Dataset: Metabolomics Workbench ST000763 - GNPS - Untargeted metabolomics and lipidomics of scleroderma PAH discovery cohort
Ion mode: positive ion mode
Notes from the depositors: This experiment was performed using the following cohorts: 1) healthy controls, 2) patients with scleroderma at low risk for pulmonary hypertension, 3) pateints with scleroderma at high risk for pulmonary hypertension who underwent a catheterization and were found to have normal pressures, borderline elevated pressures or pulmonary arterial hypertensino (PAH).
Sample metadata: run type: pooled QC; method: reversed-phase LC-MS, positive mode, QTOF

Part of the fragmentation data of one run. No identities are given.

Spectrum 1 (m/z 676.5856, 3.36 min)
```text
(83.086 2)
(100.114 22)
(184.069 2)
(557.160 7)
(559.470 7)
(577.464 2)
(598.423 2)
(616.179 57)
(616.418 2)
(616.447 4)
(676.591 100)
```

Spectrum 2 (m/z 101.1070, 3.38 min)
```text
(55.058 68)
(56.060 100)
(59.065 64)
(83.087 13)
(84.091 81)
```

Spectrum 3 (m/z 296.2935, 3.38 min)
```text
(59.050 1)
(83.086 6)
(100.110 7)
(100.120 4)
(101.056 6)
(103.041 3)
(121.027 1)
(149.024 20)
(166.011 21)
(184.023 8)
(195.074 3)
(205.088 6)
(279.155 2)
(279.179 9)
(296.297 100)
```

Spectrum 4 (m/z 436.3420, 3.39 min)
```text
(149.021 100)
(167.037 14)
(213.925 4)
(213.947 16)
(271.980 22)
(391.283 63)
```

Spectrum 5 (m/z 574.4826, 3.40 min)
```text
(100.113 10)
(113.101 7)
(135.119 8)
(277.217 31)
(279.234 23)
(303.239 15)
(437.333 12)
(442.337 14)
(455.346 6)
(460.332 6)
(460.357 12)
(473.373 8)
(514.244 9)
(521.443 6)
(539.436 21)
(556.438 27)
(557.455 97)
(574.475 100)
```

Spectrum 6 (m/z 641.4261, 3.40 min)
```text
(111.090 7)
(219.174 100)
(458.390 15)
(641.426 93)
```

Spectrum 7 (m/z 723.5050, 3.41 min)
```text
(59.063 1)
(100.113 15)
(624.295 5)
(663.413 4)
(663.431 13)
(723.510 100)
```

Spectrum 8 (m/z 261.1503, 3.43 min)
```text
(98.977 100)
(99.975 35)
(141.004 18)
(201.067 21)
(261.153 24)
```

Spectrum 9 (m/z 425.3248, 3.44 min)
```text
(172.985 13)
(213.010 4)
(425.322 100)
```

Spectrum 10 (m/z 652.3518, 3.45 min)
```text
(88.078 100)
(88.113 41)
(433.149 23)
(635.292 82)
```

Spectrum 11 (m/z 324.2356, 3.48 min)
```text
(112.076 18)
(127.086 5)
(146.065 20)
(201.040 4)
(223.111 7)
(324.238 100)
```

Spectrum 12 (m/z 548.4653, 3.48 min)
```text
(119.087 27)
(133.064 6)
(263.127 5)
(397.198 10)
(411.181 11)
(531.274 100)
(531.439 6)
(548.459 4)
```

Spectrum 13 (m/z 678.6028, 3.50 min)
```text
(83.087 3)
(100.113 15)
(119.085 2)
(124.999 2)
(184.073 9)
(184.088 2)
(559.195 1)
(579.480 2)
(617.186 2)
(618.183 21)
(618.409 3)
(618.441 4)
(678.603 100)
```

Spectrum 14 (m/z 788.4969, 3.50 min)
```text
(59.060 12)
(124.995 6)
(184.073 100)
(616.164 8)
(726.360 21)
(728.355 9)
(770.525 31)
(770.543 9)
```

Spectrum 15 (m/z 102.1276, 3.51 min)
```text
(58.067 7)
(60.047 62)
(60.085 10)
(74.100 7)
(102.130 100)
```

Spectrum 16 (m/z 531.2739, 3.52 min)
```text
(119.085 21)
(133.062 11)
(243.100 2)
(397.206 12)
(411.179 10)
(531.272 100)
```

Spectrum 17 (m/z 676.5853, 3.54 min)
```text
(100.113 16)
(559.474 9)
(577.474 3)
(616.183 63)
(616.440 5)
(676.591 100)
```

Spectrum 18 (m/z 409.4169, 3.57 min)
```text
(71.087 5)
(84.084 3)
(100.112 13)
(114.138 4)
(149.023 100)
(150.026 45)
(167.035 17)
(168.041 5)
(247.149 3)
(262.153 4)
(279.158 5)
(280.159 6)
(327.228 3)
(349.240 9)
(392.287 73)
(409.416 10)
```

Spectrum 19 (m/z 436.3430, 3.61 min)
```text
(149.024 50)
(167.036 7)
(261.155 7)
(279.161 19)
(353.191 14)
(391.286 100)
(436.338 97)
```

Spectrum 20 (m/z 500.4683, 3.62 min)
```text
(83.087 4)
(100.114 65)
(210.990 4)
(401.361 12)
(500.462 100)
```

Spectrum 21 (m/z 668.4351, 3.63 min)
```text
(353.189 7)
(539.222 4)
(569.372 4)
(595.295 16)
(595.317 5)
(651.358 100)
(668.437 8)
```

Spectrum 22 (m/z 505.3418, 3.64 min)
```text
(59.063 16)
(339.147 7)
(429.363 5)
(505.340 100)
```

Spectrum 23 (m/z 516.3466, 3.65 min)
```text
(83.090 43)
(100.112 100)
```

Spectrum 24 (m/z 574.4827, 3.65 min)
```text
(93.071 4)
(100.114 18)
(119.086 3)
(135.118 3)
(161.129 4)
(277.218 17)
(277.234 8)
(279.236 17)
(405.307 5)
(455.354 4)
(487.373 5)
(514.281 11)
(514.319 7)
(521.427 4)
(521.440 12)
(557.453 87)
(574.477 100)
```

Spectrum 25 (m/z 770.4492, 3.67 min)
```text
(100.111 8)
(184.080 7)
(671.347 8)
(685.415 8)
(752.550 3)
(770.456 100)
```

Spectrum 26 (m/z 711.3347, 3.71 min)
```text
(59.059 2)
(59.065 8)
(537.977 8)
(651.105 6)
(711.336 100)
```

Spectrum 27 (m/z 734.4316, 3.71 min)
```text
(100.112 7)
(219.175 2)
(523.195 4)
(579.275 4)
(616.181 21)
(635.329 26)
(674.221 7)
(674.256 3)
(674.394 2)
(732.086 1)
(734.432 100)
```

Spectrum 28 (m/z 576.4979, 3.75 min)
```text
(95.087 4)
(119.085 5)
(137.135 4)
(223.171 3)
(243.215 4)
(265.212 3)
(277.217 3)
(279.233 33)
(293.248 3)
(403.358 4)
(461.351 4)
(523.454 8)
(531.273 5)
(541.456 18)
(558.474 4)
(559.391 7)
(559.472 100)
(576.494 74)
```

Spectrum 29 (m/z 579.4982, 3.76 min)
```text
(100.115 4)
(163.153 2)
(271.207 5)
(279.230 4)
(403.359 2)
(407.379 5)
(411.068 3)
(419.363 3)
(449.376 2)
(467.143 5)
(515.493 3)
(519.377 2)
(523.200 7)
(525.466 7)
(543.475 12)
(561.372 2)
(561.485 42)
(579.495 100)
```

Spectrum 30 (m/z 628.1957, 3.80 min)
```text
(207.032 7)
(223.064 24)
(266.999 21)
(281.051 21)
(297.083 7)
(341.018 21)
(355.069 95)
(371.101 100)
(429.091 15)
(445.121 24)
(593.156 7)
(611.172 5)
(628.196 56)
```

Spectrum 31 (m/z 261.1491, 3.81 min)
```text
(98.978 100)
(99.982 5)
(140.001 43)
(141.013 12)
(160.041 26)
```

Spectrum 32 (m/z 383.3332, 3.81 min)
```text
(112.921 8)
(130.929 20)
(170.967 5)
(218.951 4)
(322.979 11)
(323.035 11)
(323.238 4)
(366.191 15)
(383.332 100)
```

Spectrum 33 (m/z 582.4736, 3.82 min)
```text
(88.077 67)
(88.115 67)
(88.121 100)
(100.110 36)
```

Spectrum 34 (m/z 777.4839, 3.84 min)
```text
(163.110 8)
(179.105 15)
(217.158 6)
(219.174 77)
(260.168 5)
(468.214 11)
(524.284 38)
(564.345 5)
(592.256 9)
(618.194 4)
(630.320 15)
(648.324 67)
(704.362 8)
(704.390 19)
(717.269 5)
(717.486 4)
(742.447 8)
(777.484 100)
```

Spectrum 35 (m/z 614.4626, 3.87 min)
```text
(100.114 1)
(133.063 3)
(133.082 3)
(177.089 33)
(279.228 1)
(281.252 2)
(317.269 2)
(357.072 1)
(415.236 10)
(488.048 2)
(515.358 1)
(554.284 2)
(555.168 2)
(563.069 3)
(563.359 2)
(614.462 100)
```

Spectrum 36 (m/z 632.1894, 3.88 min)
```text
(225.059 10)
(268.995 16)
(281.053 11)
(343.024 11)
(357.065 48)
(358.069 25)
(359.066 43)
(371.099 12)
(372.097 18)
(373.103 33)
(374.102 20)
(375.100 34)
(433.080 8)
(447.123 14)
(448.123 8)
(449.119 19)
(597.163 10)
(632.193 100)
```

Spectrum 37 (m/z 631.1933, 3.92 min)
```text
(223.063 15)
(225.061 10)
(268.006 13)
(269.002 9)
(283.046 14)
(342.021 10)
(344.016 16)
(355.070 15)
(356.071 26)
(357.062 47)
(358.071 45)
(371.092 11)
(372.102 34)
(373.100 40)
(374.102 49)
(448.124 26)
(596.165 10)
(631.193 100)
```

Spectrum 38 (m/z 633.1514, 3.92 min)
```text
(571.181 9)
(633.156 100)
```

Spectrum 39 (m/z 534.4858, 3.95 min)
```text
(59.033 9)
(100.112 76)
(143.146 5)
(231.012 18)
(369.029 22)
(380.113 30)
(397.043 100)
(439.119 16)
```

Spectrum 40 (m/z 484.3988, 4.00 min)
```text
(59.062 5)
(100.113 14)
(484.399 100)
```

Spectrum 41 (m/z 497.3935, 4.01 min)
```text
(184.071 42)
(415.259 38)
(415.284 96)
(453.264 100)
```

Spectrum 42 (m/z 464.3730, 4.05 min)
```text
(74.097 62)
(266.997 7)
(281.054 57)
(355.070 100)
(357.080 8)
(447.110 5)
(464.374 85)
```

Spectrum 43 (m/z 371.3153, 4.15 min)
```text
(55.055 3)
(59.066 67)
(71.089 4)
(101.060 8)
(111.044 57)
(129.054 100)
(147.066 47)
(259.189 72)
(310.988 30)
(355.075 16)
```

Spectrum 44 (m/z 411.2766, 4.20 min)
```text
(312.189 19)
(350.982 5)
(351.252 41)
(351.261 100)
```

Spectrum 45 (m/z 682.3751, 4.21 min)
```text
(88.119 5)
(119.088 8)
(133.066 12)
(237.163 21)
(251.146 4)
(279.132 4)
(307.113 9)
(411.180 10)
(429.203 5)
(441.193 11)
(531.275 17)
(545.247 15)
(620.410 6)
(637.315 5)
(641.283 100)
(665.345 85)
(665.384 14)
(682.380 4)
```

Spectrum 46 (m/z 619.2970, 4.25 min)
```text
(117.009 5)
(417.221 1)
(533.225 3)
(559.130 3)
(563.226 3)
(589.274 10)
(589.300 3)
(619.295 100)
```

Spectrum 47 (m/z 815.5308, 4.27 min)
```text
(88.070 11)
(88.080 15)
(184.071 5)
(185.075 16)
(234.088 25)
(234.104 6)
(490.383 27)
(670.489 21)
(755.343 11)
(755.399 22)
(755.432 11)
(755.461 55)
(759.372 100)
(779.350 23)
(797.427 34)
(797.566 34)
```

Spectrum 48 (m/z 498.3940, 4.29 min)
```text
(83.083 7)
(83.089 5)
(100.113 88)
(185.080 3)
(199.070 15)
(299.153 14)
(344.937 9)
(344.952 7)
(372.969 60)
(372.992 14)
(373.000 7)
(378.264 4)
(378.285 10)
(399.247 100)
(463.123 5)
```

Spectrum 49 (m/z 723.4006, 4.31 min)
```text
(59.063 12)
(173.156 1)
(184.068 5)
(550.006 6)
(618.178 6)
(663.273 2)
(692.218 2)
(723.405 100)
```

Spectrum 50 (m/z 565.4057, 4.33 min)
```text
(133.099 4)
(137.098 4)
(145.103 6)
(151.111 3)
(159.112 3)
(197.127 3)
(211.146 3)
(235.148 12)
(295.211 4)
(361.258 15)
(427.299 7)
(485.345 3)
(547.390 3)
(565.405 100)
```

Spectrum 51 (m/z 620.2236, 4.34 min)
```text
(83.088 4)
(100.112 56)
(560.070 24)
(587.040 19)
(620.219 100)
```

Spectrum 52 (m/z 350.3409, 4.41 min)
```text
(84.086 3)
(98.986 5)
(100.114 4)
(154.125 6)
(182.097 2)
(308.132 4)
(332.992 7)
(350.340 100)
```

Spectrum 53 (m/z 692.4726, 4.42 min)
```text
(59.063 5)
(74.100 19)
(184.079 2)
(355.110 13)
(605.321 19)
(692.469 100)
```

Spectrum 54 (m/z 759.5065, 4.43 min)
```text
(177.134 2)
(184.074 33)
(185.074 2)
(219.176 59)
(281.045 4)
(699.369 7)
(699.408 4)
(742.471 12)
(742.496 5)
(759.502 100)
```

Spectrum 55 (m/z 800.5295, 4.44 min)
```text
(184.075 17)
(782.565 100)
```

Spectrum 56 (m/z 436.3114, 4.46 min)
```text
(149.022 79)
(153.050 10)
(167.031 33)
(279.166 27)
(376.289 93)
(391.286 79)
(419.163 25)
(436.310 100)
```

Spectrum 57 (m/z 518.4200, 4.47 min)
```text
(100.116 33)
(104.108 3)
(360.325 80)
(458.301 23)
(518.423 100)
```

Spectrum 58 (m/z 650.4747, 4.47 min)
```text
(184.072 34)
(220.079 6)
(541.442 3)
(605.319 20)
(633.376 3)
(633.510 7)
(650.473 100)
```

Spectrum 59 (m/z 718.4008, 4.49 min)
```text
(100.114 41)
(619.307 5)
(674.239 15)
(718.408 100)
```

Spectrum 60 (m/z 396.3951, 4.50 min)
```text
(59.062 100)
(100.108 14)
(127.085 3)
(338.338 12)
(396.393 52)
```

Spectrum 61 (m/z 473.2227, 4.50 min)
```text
(147.021 11)
(147.116 4)
(165.032 4)
(229.001 4)
(305.034 4)
(361.098 10)
(417.161 100)
(473.223 43)
```

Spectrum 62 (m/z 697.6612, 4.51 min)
```text
(100.110 30)
(184.071 46)
(184.079 11)
(360.325 100)
(514.482 9)
(582.544 29)
(637.402 20)
(637.418 30)
(638.443 100)
```

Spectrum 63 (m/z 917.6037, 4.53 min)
```text
(100.113 2)
(262.082 1)
(364.152 2)
(762.447 4)
(857.524 3)
(917.591 100)
```

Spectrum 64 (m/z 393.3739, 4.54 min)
```text
(57.075 8)
(67.058 5)
(71.085 4)
(72.088 14)
(100.109 4)
(100.115 19)
(101.116 4)
(109.104 28)
(149.022 100)
(150.026 87)
(151.029 56)
(167.031 11)
(168.036 14)
(169.040 6)
(249.134 14)
(281.170 11)
(393.373 20)
```

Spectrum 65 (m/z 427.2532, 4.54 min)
```text
(100.116 9)
(164.983 16)
(164.995 5)
(179.001 24)
(247.063 10)
(366.965 16)
(427.250 100)
```

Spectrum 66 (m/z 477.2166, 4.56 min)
```text
(193.039 3)
(213.164 4)
(215.145 11)
(223.052 16)
(243.177 5)
(271.208 16)
(279.115 28)
(305.035 14)
(335.178 54)
(361.097 36)
(417.161 100)
(477.218 6)
```

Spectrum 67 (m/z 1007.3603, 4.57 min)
```text
(479.082 5)
(895.234 46)
(951.292 30)
(1007.359 100)
```

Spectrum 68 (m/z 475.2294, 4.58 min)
```text
(147.021 8)
(147.117 4)
(148.027 5)
(167.036 3)
(210.992 5)
(228.999 5)
(335.177 4)
(361.101 5)
(362.093 5)
(363.105 8)
(417.159 7)
(418.169 27)
(419.166 100)
(475.232 49)
```

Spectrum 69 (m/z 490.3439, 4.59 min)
```text
(83.089 5)
(100.113 35)
(249.060 9)
(305.125 6)
(305.140 5)
(361.192 46)
(391.283 4)
(417.243 13)
(417.262 29)
(473.317 100)
(490.341 9)
```

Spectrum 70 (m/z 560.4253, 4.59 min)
```text
(88.078 46)
(88.116 100)
(361.198 13)
(473.316 99)
```

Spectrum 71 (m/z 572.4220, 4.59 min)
```text
(100.112 9)
(279.119 12)
(305.045 4)
(335.172 14)
(361.094 2)
(361.190 10)
(417.156 41)
(417.185 2)
(417.252 7)
(417.269 4)
(473.220 8)
(473.324 19)
(572.426 100)
```

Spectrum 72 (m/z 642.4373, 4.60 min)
```text
(119.082 3)
(239.236 4)
(273.215 5)
(385.299 16)
(487.339 9)
(505.353 12)
(505.373 4)
(511.195 8)
(512.199 11)
(513.193 13)
(568.255 4)
(569.261 15)
(625.324 100)
(625.410 33)
(642.440 24)
```

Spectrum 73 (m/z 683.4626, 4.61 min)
```text
(510.189 11)
(511.195 16)
(566.252 6)
(567.254 14)
(622.313 15)
(623.316 100)
```

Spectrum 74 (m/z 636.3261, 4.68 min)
```text
(279.122 17)
(509.183 50)
(565.233 8)
(565.255 15)
(619.268 3)
(621.291 16)
(621.315 100)
```
